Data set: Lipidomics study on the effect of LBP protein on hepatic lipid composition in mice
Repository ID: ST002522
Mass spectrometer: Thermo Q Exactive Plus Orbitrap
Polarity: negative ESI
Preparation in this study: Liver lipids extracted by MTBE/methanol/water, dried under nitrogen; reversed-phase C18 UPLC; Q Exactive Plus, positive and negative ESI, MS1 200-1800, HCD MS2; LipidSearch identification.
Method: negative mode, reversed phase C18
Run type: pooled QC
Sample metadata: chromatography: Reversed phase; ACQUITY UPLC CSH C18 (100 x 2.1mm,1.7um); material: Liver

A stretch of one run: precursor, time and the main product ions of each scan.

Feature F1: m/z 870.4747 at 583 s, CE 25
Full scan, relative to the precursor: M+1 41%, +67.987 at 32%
dominant: m/z 870.476 / 112.984
intermediate: m/z 562.243 / 279.232 / 560.228 / 297.999 / 409.189 / 126.903
minor: m/z 281.245 / 252.722 / 368.022 / 255.231

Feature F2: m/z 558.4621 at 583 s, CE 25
dominant: m/z 558.457
minor: m/z 540.452 / 432.417 / 285.889 / 373.292 / 91.112 / 173.903

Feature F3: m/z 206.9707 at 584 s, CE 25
dominant: m/z 162.981 / 206.971
intermediate: m/z 118.991
minor: m/z 121.028 / 164.894

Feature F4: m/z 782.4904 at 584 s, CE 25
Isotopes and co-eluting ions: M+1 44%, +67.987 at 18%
dominant: m/z 279.231 / 714.504
intermediate: m/z 255.231
minor: m/z 303.231 / 253.215 / 452.275 / 391.224 / 196.037 / 695.462 / 144.876 / 366.137 / 110.025 / 608.738 / 118.086

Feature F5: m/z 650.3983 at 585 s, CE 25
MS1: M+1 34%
dominant: m/z 126.903
minor: m/z 187.097 / 80.983 / 645.704 / 630.689 / 592.897 / 75.042 / 265.840 / 318.236

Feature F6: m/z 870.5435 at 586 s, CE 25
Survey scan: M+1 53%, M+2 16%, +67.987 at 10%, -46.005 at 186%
dominant: m/z 112.984
intermediate: m/z 347.258 / 279.230
minor: m/z 408.320 / 810.554 / 159.170 / 474.024 / 273.884 / 154.062 / 156.899 / 221.258

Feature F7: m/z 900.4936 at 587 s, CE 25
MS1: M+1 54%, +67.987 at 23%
dominant: m/z 764.519 / 301.215
intermediate: m/z 329.247 / 283.261 / 255.230 / 303.231 / 257.226 / 832.502 / 112.984 / 480.308
minor: m/z 297.277 / 241.011 / 452.278 / 196.035 / 542.169 / 173.205 / 281.246 / 97.895

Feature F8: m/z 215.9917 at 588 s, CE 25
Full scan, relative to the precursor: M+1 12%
dominant: m/z 215.992
minor: m/z 144.007

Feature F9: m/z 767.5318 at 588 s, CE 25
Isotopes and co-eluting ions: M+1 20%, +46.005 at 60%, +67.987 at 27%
dominant: m/z 279.231 / 280.234 / 767.533 / 307.262
intermediate: m/z 308.265 / 330.250 / 331.253 / 256.235 / 329.246 / 302.218 / 303.225 / 255.231
minor: m/z 301.215 / 332.256 / 140.010 / 284.266 / 257.237 / 286.259 / 304.232 / 285.264 / 196.036 / 283.262 / 454.282 / 504.307 / 305.240 / 78.957 / 505.310 / 482.310

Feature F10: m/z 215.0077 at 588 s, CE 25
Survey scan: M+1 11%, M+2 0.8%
dominant: m/z 215.008
minor: m/z 214.959 / 215.056

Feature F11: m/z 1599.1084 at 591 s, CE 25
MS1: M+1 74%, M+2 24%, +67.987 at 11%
dominant: m/z 329.246 / 764.518 / 255.231
intermediate: m/z 285.257 / 452.276 / 301.215
minor: m/z 283.263 / 303.231 / 765.523 / 196.036 / 78.957 / 301.532 / 231.210 / 281.247 / 330.249 / 140.009 / 764.357 / 329.200 / 329.292 / 84.946

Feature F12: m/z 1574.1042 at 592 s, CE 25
dominant: m/z 305.247 / 740.520
intermediate: m/z 255.230 / 301.551 / 303.231 / 279.230
minor: m/z 739.501 / 305.286 / 738.504 / 140.010 / 304.233 / 728.906 / 981.862 / 313.707 / 728.028 / 885.956 / 80.835 / 112.580 / 746.351 / 895.685 / 450.482 / 89.317 / 372.635 / 419.799 / 85.476 / 166.930

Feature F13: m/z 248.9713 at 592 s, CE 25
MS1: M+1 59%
dominant: m/z 248.971
minor: m/z 110.927 / 168.041

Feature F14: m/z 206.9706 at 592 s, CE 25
dominant: m/z 162.981 / 206.971
intermediate: m/z 118.991
minor: m/z 121.027 / 164.894

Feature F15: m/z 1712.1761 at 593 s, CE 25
dominant: m/z 818.566 / 327.231
intermediate: m/z 283.268 / 508.338 / 283.236
minor: m/z 819.567 / 90.951 / 168.041 / 229.194 / 878.585 / 224.068

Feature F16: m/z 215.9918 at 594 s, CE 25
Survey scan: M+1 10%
dominant: m/z 215.991
minor: m/z 144.007

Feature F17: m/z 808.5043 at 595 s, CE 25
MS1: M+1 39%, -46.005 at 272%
dominant: m/z 305.247 / 740.520
intermediate: m/z 255.231 / 279.232 / 277.216
minor: m/z 281.248 / 303.234 / 452.277 / 256.915 / 755.711 / 612.595 / 359.336 / 82.028

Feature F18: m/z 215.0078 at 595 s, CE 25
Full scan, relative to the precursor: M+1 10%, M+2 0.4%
dominant: m/z 215.008
minor: m/z 215.057 / 215.047

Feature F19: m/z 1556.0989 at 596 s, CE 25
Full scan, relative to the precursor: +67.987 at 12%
dominant: m/z 303.231 / 722.509
intermediate: m/z 436.281
minor: m/z 259.241 / 418.270 / 723.512 / 304.234

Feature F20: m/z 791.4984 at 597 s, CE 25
dominant: m/z 329.246 / 303.231 / 281.247 / 330.250 / 304.234 / 723.512
intermediate: m/z 282.250 / 285.257 / 286.261 / 478.294
minor: m/z 140.010 / 437.284 / 436.280 / 196.035 / 479.293 / 231.209 / 327.229 / 259.241 / 328.234 / 722.509 / 260.244 / 419.273 / 329.200 / 78.957 / 460.282 / 280.236 / 283.266 / 330.295

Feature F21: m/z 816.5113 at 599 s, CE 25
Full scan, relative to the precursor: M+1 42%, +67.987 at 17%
dominant: m/z 303.231 / 748.525 / 329.247
intermediate: m/z 279.231 / 756.555 / 462.295 / 269.248
minor: m/z 436.282 / 259.242 / 281.246 / 280.235 / 444.284 / 418.273 / 748.372 / 140.010 / 285.258 / 267.231 / 816.522

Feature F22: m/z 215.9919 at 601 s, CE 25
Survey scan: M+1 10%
dominant: m/z 215.992
minor: m/z 144.007

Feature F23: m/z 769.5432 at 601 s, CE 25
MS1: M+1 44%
dominant: m/z 769.543 / 255.231
intermediate: m/z 281.247 / 719.537 / 256.235
minor: m/z 306.250 / 75.007 / 113.022 / 307.252 / 505.297 / 305.246 / 175.022 / 487.289 / 308.258 / 249.059 / 282.249 / 85.028 / 95.011 / 513.303 / 115.003 / 531.310 / 193.033 / 82.883 / 157.013 / 590.062 / 479.380

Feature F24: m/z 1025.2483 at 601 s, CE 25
dominant: m/z 165.039 / 223.027
intermediate: m/z 91.020 / 149.008 / 239.058
minor: m/z 93.000 / 146.937 / 773.009 / 297.049 / 83.985 / 190.926 / 568.482 / 522.489 / 356.206 / 406.179 / 193.087 / 694.564 / 491.160

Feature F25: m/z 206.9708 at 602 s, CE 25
dominant: m/z 162.981 / 206.971
intermediate: m/z 118.991
minor: m/z 121.027

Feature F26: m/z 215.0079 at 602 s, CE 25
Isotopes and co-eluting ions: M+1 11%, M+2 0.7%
dominant: m/z 215.008
minor: m/z 215.057 / 215.127

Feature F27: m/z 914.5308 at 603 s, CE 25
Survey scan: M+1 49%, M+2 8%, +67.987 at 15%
dominant: m/z 112.984
minor: m/z 180.971 / 754.185 / 241.008 / 815.835 / 337.698 / 201.883 / 85.115 / 111.152

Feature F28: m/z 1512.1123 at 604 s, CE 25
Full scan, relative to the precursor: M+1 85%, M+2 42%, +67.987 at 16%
dominant: m/z 255.231 / 718.535
intermediate: m/z 716.575 / 715.572 / 717.579
minor: m/z 480.308 / 301.554 / 778.558 / 303.230 / 168.042 / 301.519 / 79.837 / 719.546

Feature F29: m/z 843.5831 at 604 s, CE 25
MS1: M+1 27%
dominant: m/z 305.246 / 112.984 / 783.569 / 306.249
intermediate: m/z 269.247 / 270.250 / 715.570
minor: m/z 168.040 / 782.569 / 279.229 / 303.229 / 620.547 / 527.676

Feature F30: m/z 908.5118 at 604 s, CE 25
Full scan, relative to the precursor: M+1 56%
dominant: m/z 174.954
intermediate: m/z 146.959
minor: m/z 357.280 / 605.296

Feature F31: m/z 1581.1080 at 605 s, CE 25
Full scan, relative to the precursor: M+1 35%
dominant: m/z 112.984
intermediate: m/z 255.232
minor: m/z 718.534 / 925.613 / 100.170 / 93.417 / 81.153 / 143.743 / 99.722

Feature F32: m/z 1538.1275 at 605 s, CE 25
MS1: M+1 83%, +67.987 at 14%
dominant: m/z 255.231 / 281.247 / 744.551 / 716.576 / 718.535
intermediate: m/z 715.572 / 717.578
minor: m/z 168.041 / 480.305 / 282.250 / 778.548 / 301.559 / 78.957 / 745.546 / 110.925 / 279.232 / 925.955 / 79.619 / 281.283 / 746.547 / 92.097 / 980.862 / 281.342 / 742.529 / 1460.123 / 643.254

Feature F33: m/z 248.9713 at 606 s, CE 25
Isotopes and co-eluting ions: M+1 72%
dominant: m/z 248.971
minor: m/z 131.047

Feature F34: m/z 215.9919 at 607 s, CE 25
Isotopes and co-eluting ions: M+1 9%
dominant: m/z 215.992
minor: m/z 144.007

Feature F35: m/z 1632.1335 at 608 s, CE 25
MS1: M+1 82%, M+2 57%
dominant: m/z 112.984
intermediate: m/z 301.534 / 281.245 / 147.393 / 301.569 / 147.270
minor: m/z 970.659 / 110.935

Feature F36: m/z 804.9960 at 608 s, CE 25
dominant: m/z 281.246 / 744.550
intermediate: m/z 255.231
minor: m/z 480.307 / 168.041

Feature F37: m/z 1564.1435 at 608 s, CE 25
dominant: m/z 281.247 / 744.551
intermediate: m/z 255.231
minor: m/z 480.306 / 804.575 / 82.727 / 168.041

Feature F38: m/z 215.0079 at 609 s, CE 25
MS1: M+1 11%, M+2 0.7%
dominant: m/z 215.008
minor: m/z 215.056 / 215.127

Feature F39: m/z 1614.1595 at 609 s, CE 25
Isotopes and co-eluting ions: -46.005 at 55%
dominant: m/z 281.247 / 303.231 / 794.566 / 744.551
intermediate: m/z 283.262 / 255.231
minor: m/z 508.337 / 480.306 / 259.241 / 795.573 / 168.041 / 745.554 / 804.571 / 224.067 / 88.284 / 304.233 / 854.587 / 82.727 / 282.249

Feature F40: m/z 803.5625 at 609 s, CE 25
dominant: m/z 279.231 / 280.235 / 743.540
intermediate: m/z 255.231 / 256.234
minor: m/z 154.962 / 88.874

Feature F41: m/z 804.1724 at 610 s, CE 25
dominant: m/z 281.247 / 744.552
intermediate: m/z 255.230 / 625.200 / 626.372 / 665.942 / 417.040 / 93.971 / 483.883 / 376.337 / 261.175

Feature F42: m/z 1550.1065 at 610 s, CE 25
dominant: m/z 327.231 / 790.533 / 283.268
intermediate: m/z 480.307 / 301.532 / 283.235
minor: m/z 126.218 / 1376.773 / 110.292 / 87.837 / 90.348 / 90.309 / 77.159

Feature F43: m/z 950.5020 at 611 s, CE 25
dominant: m/z 146.937 / 190.927
intermediate: m/z 102.947 / 110.926 / 490.297 / 251.739 / 826.179 / 102.098 / 168.904 / 168.037 / 174.226 / 104.065

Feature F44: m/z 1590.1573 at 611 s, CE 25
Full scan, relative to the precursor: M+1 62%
dominant: m/z 281.246 / 255.231
intermediate: m/z 770.563 / 744.554 / 794.560 / 304.234 / 303.231 / 205.605 / 544.198 / 95.175 / 458.114 / 719.539 / 110.923 / 189.034

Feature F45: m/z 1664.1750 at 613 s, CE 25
dominant: m/z 303.231 / 794.566
intermediate: m/z 283.262
minor: m/z 508.339 / 259.241 / 854.584 / 88.284

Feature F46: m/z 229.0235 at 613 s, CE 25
dominant: m/z 229.024
minor: m/z 211.133

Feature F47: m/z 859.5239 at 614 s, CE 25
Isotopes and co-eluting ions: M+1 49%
dominant: m/z 791.537 / 327.231 / 283.266 / 328.234 / 304.234 / 305.237 / 284.269
intermediate: m/z 303.231 / 306.238 / 798.578 / 799.582 / 285.269 / 481.308 / 286.271 / 790.530 / 480.311
minor: m/z 307.242 / 510.338 / 140.010 / 396.037 / 277.151 / 737.281 / 670.624 / 191.868 / 89.957

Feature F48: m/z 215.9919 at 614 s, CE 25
dominant: m/z 215.992
minor: m/z 144.007

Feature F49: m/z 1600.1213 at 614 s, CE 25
dominant: m/z 327.231 / 790.535 / 283.268
intermediate: m/z 283.236 / 480.308
minor: m/z 229.195 / 140.010 / 196.036 / 462.297 / 78.957 / 87.836 / 301.562 / 701.510 / 152.994 / 419.255 / 702.515 / 301.525 / 790.705 / 327.185

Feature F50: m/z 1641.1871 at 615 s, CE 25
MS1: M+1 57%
dominant: m/z 281.247 / 303.231 / 770.566 / 794.565
intermediate: m/z 283.262 / 307.262
minor: m/z 508.337 / 279.231 / 255.230 / 168.042 / 506.322 / 795.574 / 771.563 / 304.234 / 259.241 / 301.532 / 282.250 / 820.581 / 224.068 / 830.590 / 744.548 / 88.285

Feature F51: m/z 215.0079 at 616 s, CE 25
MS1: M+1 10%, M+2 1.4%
dominant: m/z 215.008
minor: m/z 214.958
